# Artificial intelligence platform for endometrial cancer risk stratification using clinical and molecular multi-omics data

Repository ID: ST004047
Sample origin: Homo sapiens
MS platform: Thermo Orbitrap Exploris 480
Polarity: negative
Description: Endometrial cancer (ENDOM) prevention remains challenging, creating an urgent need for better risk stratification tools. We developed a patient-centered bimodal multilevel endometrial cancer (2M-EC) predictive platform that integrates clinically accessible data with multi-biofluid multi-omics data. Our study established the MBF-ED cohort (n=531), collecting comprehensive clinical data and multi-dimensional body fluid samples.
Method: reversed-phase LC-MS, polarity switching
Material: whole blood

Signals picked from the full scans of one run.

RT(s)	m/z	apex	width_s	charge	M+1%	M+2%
39	269.075	3.5e7	3	-	-	-
39	203.104	3.4e7	3	-	-	-
39	215.067	3.2e7	3	-	-	-
39	225.086	3.1e7	3	1	12	-
39	159.114	3.0e7	3	-	-	-
39	693.083	2.8e7	3	1	25	-
39	158.106	2.2e7	3	-	-	-
39	649.120	2.1e7	3	-	-	-
39	143.083	1.9e7	3	-	-	-
39	665.094	8.6e6	3	-	-	-
39	88.041	7.0e6	2	-	-	-
40	164.012	4.6e8	3	-	-	-
40	351.012	1.2e8	3	1	7	6
40	96.970	6.1e7	4	-	-	-
40	78.959	3.7e7	3	-	-	-
40	709.055	2.8e7	3	-	-	-
40	687.074	2.4e7	3	-	-	-
40	366.985	1.9e7	2	-	-	-
40	731.034	1.8e7	3	-	-	-
40	725.027	1.2e7	3	-	-	-
40	747.007	8.4e6	3	-	-	-
40	373.003	2.9e7	4	1	11	-
40	414.988	2.9e7	2	-	-	-
40	433.014	1.2e7	6	-	-	-
40	393.006	9.9e6	2	-	-	-
40	154.062	7.5e6	5	-	-	-
41	92.928	2.7e8	3	-	-	-
41	94.925	1.8e8	3	-	-	-
41	96.922	3.2e7	3	-	-	-
41	268.801	2.8e7	3	-	-	-
41	270.798	1.9e7	3	-	-	-
41	266.804	1.7e7	3	-	-	-
41	108.902	1.3e7	3	-	-	-
41	286.772	9.8e6	3	-	-	-
41	282.778	9.3e6	3	-	-	-
41	110.899	9.3e6	3	-	-	-
41	124.007	7.8e6	6	-	-	-
42	292.846	1.4e7	3	-	-	-
42	284.775	1.4e7	3	-	-	-
42	210.842	1.4e7	3	-	-	-
42	290.848	1.2e7	3	-	-	-
42	208.845	1.1e7	3	-	-	-
42	308.819	8.0e6	3	-	-	-
42	89.024	1.7e8	2	-	-	-
42	215.033	7.4e7	7	1	6	34
42	116.973	3.3e7	4	1	2	36
42	141.017	2.5e7	3	1	5	-
42	314.893	7.9e6	3	-	-	-
43	171.028	4.0e7	3	1	5	-
44	269.088	2.6e7	7	1	11	3
45	201.038	1.9e8	7	1	7	1
45	146.983	8.1e7	7	1	3	33
46	87.009	2.8e7	5	1	4	-
46	199.022	1.1e7	6	1	6	-
47	89.024	1.5e9	5	-	-	-
47	116.072	1.4e7	3	-	-	-
48	128.035	2.8e7	5	1	6	-
48	91.029	1.3e7	9	-	-	-
48	145.038	1.0e7	5	-	-	-
49	187.042	1.0e7	4	-	-	-
50	167.021	6.6e8	3	1	6	1
50	124.015	1.5e7	3	-	-	-
50	224.980	1.3e7	3	-	-	-
50	135.031	1.2e7	3	-	-	-
50	346.056	8.8e6	3	-	-	-
50	243.062	8.4e6	3	-	-	-
50	89.024	2.0e9	3	1	4	-
50	90.028	7.3e7	7	-	-	-
50	191.020	1.8e7	10	1	7	-
50	336.051	1.1e7	23	-	-	-
50	347.040	1.0e7	3	1	14	-
50	168.018	8.6e6	3	-	-	-
51	112.986	9.0e7	3	1	2	-
51	117.019	2.8e7	3	-	-	-
51	627.138	1.5e7	4	1	23	8
51	649.120	1.4e7	5	1	26	-
51	248.960	1.3e7	3	-	-	-
51	96.960	1.2e7	5	-	-	-
51	605.156	9.4e6	3	1	20	-
51	693.083	8.8e6	9	1	23	-
52	247.093	2.4e7	11	1	11	-
52	273.073	1.9e7	13	1	13	-
52	671.102	1.2e7	7	1	24	-
52	104.043	9.1e6	3	-	-	-
52	73.029	7.1e6	3	-	-	-
52	291.083	1.1e9	13	1	11	2
52	313.065	1.7e8	23	1	11	2
52	96.970	2.3e7	12	-	-	-
52	329.039	2.2e7	24	1	13	11
52	215.054	2.1e7	3	1	7	-
52	96.960	2.1e7	5	-	-	-
52	115.040	1.5e7	2	-	-	-
53	78.959	1.4e7	9	-	-	-
54	224.999	1.6e7	7	1	7	-
55	117.056	4.1e7	3	1	7	-
55	351.022	2.7e7	24	1	12	-
55	90.028	1.9e7	8	-	-	-
55	229.069	1.2e7	3	1	11	-
56	335.047	9.5e7	23	-	-	-
56	357.029	5.0e7	29	1	11	-
56	373.003	2.2e7	30	-	-	-
56	116.072	8.7e6	4	1	6	-
57	112.986	2.1e7	6	-	-	-
57	96.960	2.0e7	7	-	-	-
58	78.959	7.8e6	5	-	-	-
58	164.513	7.3e6	11	2	17	-
60	164.012	6.2e7	11	-	-	-
60	96.970	1.1e7	10	-	-	-
61	89.024	2.7e8	9	1	0	-
61	145.038	1.2e8	13	-	-	-
61	123.043	4.9e7	12	1	1	-
61	130.087	2.6e7	9	-	-	-
61	145.540	1.3e7	11	-	-	-
61	313.053	9.4e6	9	1	18	9
62	187.072	7.7e6	14	1	10	-
63	171.027	3.0e7	19	-	-	-
63	242.101	1.1e7	20	-	-	-
63	439.032	1.1e7	18	-	-	-
63	158.106	8.2e6	13	-	-	-
68	305.023	1.0e7	22	1	12	-
68	387.026	9.2e6	21	1	11	-
68	141.017	6.1e7	28	-	-	-
69	112.986	1.2e7	8	-	-	-
71	130.087	4.9e7	13	-	-	-
71	212.090	2.2e7	15	1	9	-
72	167.021	1.7e8	11	1	6	1
74	180.067	1.6e7	11	1	11	-
74	112.986	8.2e6	6	-	-	-
78	96.960	1.4e7	15	-	-	-
78	135.031	1.3e7	9	1	6	-
81	246.075	9.2e6	13	1	14	-
84	185.043	8.8e6	9	1	9	-
85	103.040	3.8e7	7	1	4	1
85	215.054	9.5e6	9	1	9	-
85	346.056	8.5e6	9	1	12	-
91	243.062	1.1e7	5	1	8	-
91	89.024	3.7e7	5	-	-	-
91	96.960	1.3e7	5	-	-	-
93	154.062	7.3e6	39	-	-	-
95	103.040	1.7e7	4	1	5	-
95	267.073	8.9e6	3	1	13	-
97	115.040	2.2e7	4	1	6	-
101	89.024	2.6e7	5	-	-	-
102	246.075	1.9e7	7	1	12	-
103	164.072	2.0e8	5	1	10	-
103	351.132	2.0e7	4	1	17	2
103	147.045	2.0e7	5	1	10	-
103	306.083	9.0e6	7	1	23	15
103	341.999	8.3e6	95	1	12	-
103	222.030	8.2e6	6	1	10	35
103	276.085	8.0e6	5	1	13	-
103	313.053	7.5e6	38	1	22	-
103	343.995	1.2e8	151	1	12	2
104	96.960	1.2e7	5	-	-	-
116	201.025	2.6e7	99	1	11	14
120	96.960	8.3e6	5	-	-	-
127	115.040	7.1e6	5	1	5	-
130	89.024	1.4e7	3	-	-	-
134	89.024	1.4e7	9	-	-	-
149	117.056	7.2e6	5	-	-	-
151	89.024	1.2e7	5	-	-	-
152	117.056	8.9e6	5	1	6	1
154	217.003	3.0e7	102	-	-	-
156	89.024	1.0e7	11	-	-	-
167	89.024	9.7e6	5	-	-	-
172	89.024	9.5e6	4	-	-	-
176	89.024	9.3e6	3	-	-	-
179	89.024	8.8e6	3	-	-	-
186	89.024	9.2e6	13	-	-	-
199	89.024	1.0e7	7	-	-	-
205	89.024	1.0e7	5	-	-	-
207	203.082	3.7e8	5	1	12	1
207	429.154	3.4e7	5	1	24	4
207	285.085	1.8e7	14	1	14	2
207	225.064	1.0e7	14	1	13	-
207	116.050	9.8e6	3	1	7	-
208	355.127	1.1e7	5	1	19	3
215	89.024	9.0e6	22	-	-	-
221	129.056	1.6e8	11	1	0	1
221	281.101	1.4e7	11	1	14	2
221	130.059	1.1e7	11	1	9	-
221	211.059	7.7e6	18	1	9	-
222	188.986	3.0e7	5	1	6	4
226	295.957	1.2e7	4	1	6	38
228	335.075	7.4e6	5	1	16	3
229	183.030	2.5e7	6	1	9	1
229	389.049	1.7e7	4	1	18	3
229	268.007	8.4e6	8	1	10	2
234	178.051	1.2e7	7	1	8	-
234	89.024	7.8e6	5	-	-	-
239	89.024	7.6e6	7	-	-	-
242	263.104	2.7e7	6	1	13	2
243	172.991	2.3e8	4	1	7	5
243	93.034	9.9e6	4	1	6	-
245	158.082	7.7e6	7	-	-	-
245	89.024	7.2e6	4	-	-	-
248	129.056	2.1e7	11	1	7	1
252	89.024	7.3e6	7	-	-	-
261	131.071	7.7e6	19	1	7	-
261	89.024	7.1e6	9	-	-	-
